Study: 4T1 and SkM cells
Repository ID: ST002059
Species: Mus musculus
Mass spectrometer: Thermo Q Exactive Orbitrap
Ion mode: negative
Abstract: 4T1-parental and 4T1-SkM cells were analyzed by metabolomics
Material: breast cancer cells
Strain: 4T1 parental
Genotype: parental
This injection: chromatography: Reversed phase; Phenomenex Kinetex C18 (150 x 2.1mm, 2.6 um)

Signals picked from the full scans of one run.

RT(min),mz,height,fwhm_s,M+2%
3.22,459.327,1.2e4,2,-
3.22,118.003,1.2e4,8,-
3.22,146.035,1.0e4,5,-
3.22,82.040,1.0e4,2,-
3.22,130.027,1.0e4,4,-
3.22,169.051,8.5e3,4,-
3.22,144.041,7.3e3,3,-
3.22,223.073,6.7e3,7,-
3.22,123.019,6.3e3,11,-
3.22,160.051,5.1e3,8,-
3.22,155.023,4.7e3,4,-
3.22,84.008,4.7e3,10,-
3.22,371.138,4.4e3,10,-
3.22,613.384,3.8e3,15,-
3.22,505.333,3.8e3,2,-
3.22,212.005,3.4e3,16,-
3.22,112.003,3.4e3,7,-
3.22,100.003,3.0e3,6,-
3.22,647.306,3.0e3,8,-
3.22,255.088,2.9e3,3,-
3.23,137.939,7.0e4,26,-
3.23,184.937,5.1e3,16,-
3.23,590.339,4.9e3,47,-
3.23,162.078,4.4e3,10,-
3.23,780.572,4.3e3,23,-
3.23,702.542,4.0e3,17,-
3.23,327.180,3.9e3,8,-
3.23,619.483,3.3e3,5,-
3.23,283.104,2.6e3,5,-
3.24,80.915,4.8e3,26,-
3.24,158.911,4.2e3,28,-
3.24,180.989,4.1e3,8,-
3.24,157.024,3.2e3,8,-
3.24,551.362,3.0e3,7,-
3.24,200.002,2.6e3,5,-
3.25,246.122,6.6e3,7,-
3.26,295.264,5.7e3,2,-
3.26,409.290,3.1e3,7,-
3.26,174.933,2.8e3,2,-
3.26,765.557,2.3e3,3,-
3.26,139.937,9.2e3,25,-
3.26,822.577,4.3e3,4,-
3.26,299.044,3.7e3,18,-
3.26,756.529,3.7e3,11,-
3.26,570.331,3.2e3,18,-
3.28,196.010,5.7e3,22,-
3.28,93.000,4.0e3,10,-
3.28,171.019,3.5e3,4,-
3.28,379.298,2.3e3,3,-
3.29,172.957,1.5e4,16,-
3.29,194.905,9.3e3,17,-
3.29,136.947,5.6e3,31,-
3.29,209.102,3.1e3,5,-
3.30,473.385,3.2e4,50,-
3.30,265.148,2.6e4,48,-
3.30,587.339,2.2e4,88,-
3.30,326.188,1.5e4,45,-
3.30,571.326,5.3e3,33,-
3.30,369.301,5.2e3,3,-
3.30,595.372,5.0e3,6,-
3.30,154.946,4.8e3,16,-
3.30,122.023,4.5e3,22,-
3.30,145.032,4.0e3,3,-
3.30,181.036,3.9e3,34,-
3.30,539.326,3.9e3,16,-
3.30,487.419,3.6e3,10,-
3.30,116.893,3.4e3,4,-
3.30,232.924,3.3e3,3,-
3.30,426.187,3.0e3,9,-
3.30,139.050,2.9e3,3,-
3.30,785.670,2.9e3,5,-
3.30,761.561,2.8e3,6,-
3.30,768.531,2.5e3,5,-
3.31,90.008,3.8e4,2,-
3.31,110.974,1.1e4,43,-
3.31,369.258,1.1e4,48,-
3.31,340.203,1.1e4,18,-
3.31,221.067,3.7e3,5,-
3.31,309.174,3.3e3,8,-
3.31,180.923,2.7e3,5,-
3.31,133.991,1.3e4,47,-
3.31,655.457,4.9e3,9,-
3.31,671.351,4.6e3,14,-
3.31,159.102,3.7e3,20,-
3.31,273.075,3.3e3,11,-
3.31,467.232,3.0e3,6,-
3.31,757.525,2.6e3,3,-
3.32,287.080,3.5e3,6,-
3.32,254.221,3.2e3,6,-
3.33,536.407,8.4e3,47,-
3.33,313.165,4.9e3,22,-
3.34,130.040,1.0e5,2,12
3.34,120.055,7.0e4,3,-
3.34,132.056,7.0e4,2,-
3.34,157.051,6.2e4,2,-
3.34,147.067,3.9e4,3,-
3.34,134.035,3.9e4,3,-
3.34,172.062,3.8e4,3,-
3.34,143.035,2.1e4,2,-
3.34,145.014,1.7e4,6,-
3.34,130.027,1.6e4,2,-
3.34,146.046,1.4e4,4,-
3.34,146.071,1.4e4,2,-
3.34,200.057,9.2e3,7,-
3.34,164.046,7.5e3,7,-
3.34,144.030,7.0e3,3,-
3.34,176.057,5.8e3,5,-
3.34,229.084,4.6e3,4,-
3.34,100.960,4.6e3,31,-
3.34,184.915,4.0e3,8,-
3.34,216.089,4.0e3,4,-
3.34,248.973,2.9e3,4,-
3.34,113.988,2.9e3,4,-
3.35,147.030,8.0e4,2,-
3.35,122.035,6.4e4,2,-
3.35,108.019,6.3e4,3,-
3.35,93.008,5.8e4,5,-
3.35,120.019,5.2e4,2,-
3.35,91.029,5.0e4,6,-
3.35,99.019,4.4e4,2,-
3.35,104.024,4.2e4,6,-
3.35,124.014,3.2e4,2,-
3.35,65.013,2.9e4,2,-
3.35,159.030,2.6e4,6,-
3.35,107.024,2.5e4,2,-
3.35,161.046,2.4e4,2,-
3.35,118.003,2.3e4,6,-
3.35,69.008,2.3e4,2,-
3.35,94.003,1.9e4,7,-
3.35,66.008,1.9e4,7,-
3.35,148.051,1.9e4,8,-
3.35,149.046,1.8e4,6,-
3.35,135.030,1.8e4,6,-
3.35,97.003,1.7e4,3,-
3.35,100.998,1.3e4,3,-
3.35,65.997,1.3e4,6,-
3.35,123.030,1.2e4,7,-
3.35,188.057,1.2e4,7,-
3.35,197.057,1.2e4,6,-
3.35,163.025,1.1e4,6,-
3.35,138.030,1.1e4,3,-
3.35,150.030,8.8e3,7,-
3.35,123.019,8.4e3,16,-
3.35,79.029,7.7e3,5,-
3.35,82.016,7.3e3,5,-
3.35,115.014,6.8e3,5,-
3.35,701.540,6.8e3,20,-
3.35,98.035,5.9e3,5,-
3.35,240.081,4.9e3,6,-
3.35,796.547,4.3e3,6,-
3.35,185.154,3.3e3,4,-
3.36,99.924,1.9e4,18,-
3.36,209.004,4.5e3,18,-
3.36,301.096,3.7e3,11,-
3.37,94.040,6.6e3,5,-
3.37,122.974,5.1e3,26,-
3.37,353.200,5.1e3,34,-
3.37,654.462,4.8e3,14,-
3.37,337.236,3.6e3,8,-
3.38,105.959,1.1e4,57,-
3.38,114.935,1.0e4,11,-
3.38,395.293,6.3e3,36,-
3.38,151.039,4.6e3,13,-
3.38,663.488,4.0e3,14,-
3.38,116.024,6.1e4,3,-
3.38,108.019,4.8e4,4,-
3.38,117.019,4.2e4,3,-
3.38,102.008,2.4e4,8,-
3.38,89.013,1.8e4,7,-
3.38,144.056,1.8e4,5,-
3.38,103.016,1.7e4,6,-
3.38,142.015,1.5e4,16,-
3.38,146.054,1.1e4,7,-
3.38,144.041,8.8e3,2,-
3.38,67.029,7.7e3,4,-
3.38,226.084,6.4e3,6,-
3.38,149.993,4.4e3,38,-
3.38,149.009,4.3e3,6,-
3.38,173.117,3.7e3,29,-
3.38,158.911,3.0e3,7,-
3.39,171.067,3.2e4,4,-
3.39,175.062,9.7e3,7,-
3.39,205.073,9.4e3,6,-
3.39,459.327,7.3e3,3,-
3.39,134.059,6.5e3,14,-
3.39,190.073,4.9e3,10,-
3.39,145.032,3.6e3,11,-
3.39,172.097,3.5e3,15,-
3.39,223.125,3.1e3,11,-
3.40,341.223,3.6e4,3,27
3.40,757.658,3.0e4,3,16
3.40,523.349,1.1e4,4,-
3.40,589.518,1.1e4,2,-
3.40,589.469,1.0e4,3,-
3.40,195.042,7.6e3,2,-
3.40,184.026,4.9e3,3,-
3.40,462.351,3.3e3,14,-
3.41,445.372,6.8e4,3,-
3.41,319.241,5.1e4,3,31
3.41,351.252,3.3e4,3,-
3.41,567.536,2.5e4,2,-
3.41,343.285,7.9e3,2,-
3.41,345.282,7.2e3,2,-
3.42,125.899,9.2e3,15,-
3.42,221.082,4.8e3,5,-
3.42,160.910,3.7e3,6,-
3.42,230.986,3.2e3,4,-
3.42,208.105,3.0e3,9,-
3.42,885.549,3.0e3,4,-
3.43,311.169,7.9e4,69,-
3.43,339.200,3.9e4,65,-
3.43,309.280,3.5e4,3,-
3.43,184.937,4.3e3,8,-
3.43,144.065,4.0e3,4,-
3.44,248.080,7.7e4,3,-
3.44,126.904,5.9e4,21,-
3.44,297.153,3.2e4,59,-
3.44,246.122,9.1e3,3,-
3.44,332.174,6.8e3,3,-
3.44,255.088,5.5e3,3,-
3.44,513.360,5.0e3,15,-
3.44,761.561,3.2e3,3,-
3.44,539.326,3.0e3,6,-
3.46,180.033,4.8e4,66,-
3.46,196.024,1.1e4,45,-
3.46,611.330,6.0e3,19,-
3.46,780.573,4.9e3,6,-
3.46,201.906,4.6e3,22,-
3.46,677.449,3.9e3,35,-
3.46,185.154,3.9e3,5,-
3.46,175.079,3.6e3,12,-
3.46,157.871,3.5e3,4,-
3.46,446.242,3.0e3,2,-
3.47,325.184,6.7e4,70,-
3.47,117.019,3.7e4,7,-
3.47,124.014,2.5e4,6,-
3.47,136.014,8.9e3,9,-
3.47,125.899,8.0e3,3,-
3.47,586.532,5.0e3,9,-
3.47,91.002,5.0e3,6,-
3.47,307.195,4.6e3,32,-
3.47,137.966,4.1e3,41,-
3.47,421.148,3.8e3,8,-
3.47,266.151,3.6e3,3,-
3.47,78.917,3.4e3,3,-
3.47,187.006,4.2e3,4,-
3.47,232.924,3.4e3,3,-
3.48,286.083,3.2e3,4,-
3.49,99.924,1.5e4,7,-
3.49,143.990,4.0e3,3,-
3.49,393.312,4.0e3,7,-
3.49,90.026,3.7e3,4,-
3.50,468.289,1.1e4,21,-
3.50,371.138,4.3e3,19,-
3.50,145.086,4.3e3,32,-
3.50,519.349,4.0e3,4,-
3.50,394.299,3.7e3,16,-
3.50,116.892,3.4e3,8,-
3.50,214.859,3.4e3,5,-
3.50,287.080,2.8e3,5,-
3.51,182.046,2.4e4,4,-
3.51,156.031,2.3e4,6,-
3.51,168.031,1.7e4,6,-
3.51,167.035,1.0e4,12,-
3.51,158.035,8.9e3,9,-
3.51,160.051,7.9e3,10,-
3.51,166.015,7.9e3,2,-
3.51,194.047,7.6e3,8,-
3.51,163.025,6.8e3,8,-
3.51,169.039,6.8e3,6,-
3.52,144.043,1.1e4,3,-
3.52,172.025,9.1e3,12,-
3.52,154.027,6.0e3,7,-
3.52,223.125,3.7e3,4,-
3.53,119.024,1.4e4,4,-
3.53,128.012,1.2e4,16,-
3.53,129.032,7.5e3,14,-
3.54,157.051,8.1e4,6,-
3.54,120.055,8.0e4,6,-
3.54,132.056,7.6e4,6,-
3.54,248.080,7.3e4,2,-
3.54,118.040,6.4e4,6,-
3.54,121.051,6.3e4,6,-
3.54,147.067,5.0e4,10,-
3.54,172.062,4.9e4,10,-
3.54,134.035,4.5e4,6,-
3.54,141.019,4.3e4,6,-
3.54,186.078,4.2e4,7,-
3.54,155.035,4.0e4,4,-
3.54,171.067,3.8e4,10,-
3.54,159.067,3.8e4,10,-
3.54,158.046,2.8e4,6,-
3.54,148.051,2.6e4,6,-
3.54,213.089,2.5e4,10,-
3.54,198.078,2.4e4,4,-
3.54,184.062,2.4e4,6,-
3.54,132.019,2.2e4,7,-
3.54,161.046,2.2e4,6,-
3.54,144.056,2.0e4,6,-
3.54,225.089,1.9e4,6,-
3.54,196.062,1.9e4,6,-
3.54,144.019,1.9e4,6,-
3.54,146.035,1.8e4,4,-
3.54,173.046,1.8e4,4,-
3.54,169.051,1.7e4,15,-
3.54,150.066,1.7e4,6,-
3.54,135.066,1.5e4,2,-
3.54,161.082,1.5e4,10,-
3.54,132.039,1.5e4,3,-
3.54,200.094,1.5e4,7,-
3.54,199.073,1.4e4,14,-
3.54,173.082,1.4e4,10,-
3.54,174.078,1.4e4,7,-
3.54,211.073,1.4e4,4,-
3.54,186.041,1.2e4,18,-
3.54,96.055,1.2e4,11,-
3.54,142.040,1.2e4,9,-
3.54,210.078,1.2e4,4,-
3.54,156.056,1.2e4,4,-
3.54,183.067,1.1e4,6,-
3.54,252.100,1.1e4,7,-
3.54,237.089,1.1e4,4,-
3.54,212.094,1.1e4,8,-
3.54,140.024,1.1e4,8,-
3.54,121.039,1.1e4,9,-
3.54,202.073,1.0e4,2,-
3.54,223.073,1.0e4,8,-
3.54,125.899,1.0e4,4,-
3.54,134.071,9.9e3,13,-
3.54,185.046,9.4e3,10,-
3.54,171.030,9.3e3,6,-
3.54,148.062,9.2e3,12,-
3.54,198.041,9.1e3,12,-
3.54,162.066,9.0e3,12,-
3.54,227.105,8.9e3,7,-
3.54,200.057,8.6e3,11,-
3.54,189.077,8.4e3,4,-
3.54,144.030,7.8e3,9,-
3.54,195.042,7.6e3,14,-
3.54,239.105,7.4e3,14,-
3.54,181.051,7.0e3,12,-
3.54,214.073,7.0e3,12,-
3.54,190.073,6.9e3,8,-
3.54,191.057,6.8e3,12,-
3.54,207.042,6.7e3,8,-
3.54,216.089,5.6e3,9,-
3.54,266.116,5.5e3,6,-
3.54,238.084,5.2e3,6,-
3.54,176.057,5.0e3,14,-
3.54,215.068,4.7e3,7,-
3.54,110.035,2.6e4,4,-
3.54,82.028,2.1e4,5,-
3.54,107.037,2.0e4,9,-
3.54,114.935,1.3e4,5,-
3.54,495.302,4.4e3,14,-
3.54,822.576,3.5e3,9,-
3.54,122.023,3.3e3,5,-
3.55,444.245,9.1e3,28,-
3.55,135.019,6.7e3,8,-
3.55,185.057,6.5e3,6,-
3.55,479.224,4.3e3,3,-
3.56,450.296,3.4e3,11,-
3.57,122.035,7.6e4,2,-
3.57,91.029,7.1e4,5,-
3.57,116.024,6.3e4,2,-
3.57,108.019,6.3e4,2,-
3.57,109.039,5.8e4,5,-
3.57,104.024,4.7e4,8,-
3.57,117.019,4.2e4,2,-
3.57,99.019,4.1e4,14,-
3.57,124.050,4.0e4,10,-
3.57,163.062,3.3e4,10,-
3.57,136.050,3.0e4,9,-
3.57,65.013,2.8e4,12,-
3.57,69.008,2.5e4,6,-
3.57,68.013,2.3e4,8,-
3.57,118.003,2.3e4,3,-
3.57,95.024,2.2e4,8,-
3.57,138.066,2.1e4,5,-
3.57,66.008,2.1e4,9,-
3.57,105.044,2.0e4,6,-
3.57,133.014,1.9e4,3,-
3.57,82.040,1.9e4,6,-
3.57,119.035,1.8e4,4,-
3.57,146.046,1.6e4,6,-
3.57,146.071,1.5e4,7,-
3.57,205.073,1.4e4,6,-
3.57,84.027,1.4e4,10,-
3.57,80.024,1.3e4,5,-
3.57,100.998,1.2e4,3,-
3.57,108.055,1.1e4,3,-
3.57,177.077,1.1e4,13,-
3.57,94.040,1.1e4,4,-
3.57,144.043,1.1e4,2,-
3.57,125.899,9.9e3,3,-
3.57,138.030,9.8e3,19,-
3.57,134.054,9.1e3,12,-
3.57,188.093,9.0e3,10,-
3.57,131.043,8.8e3,12,-
3.57,162.078,8.6e3,14,-
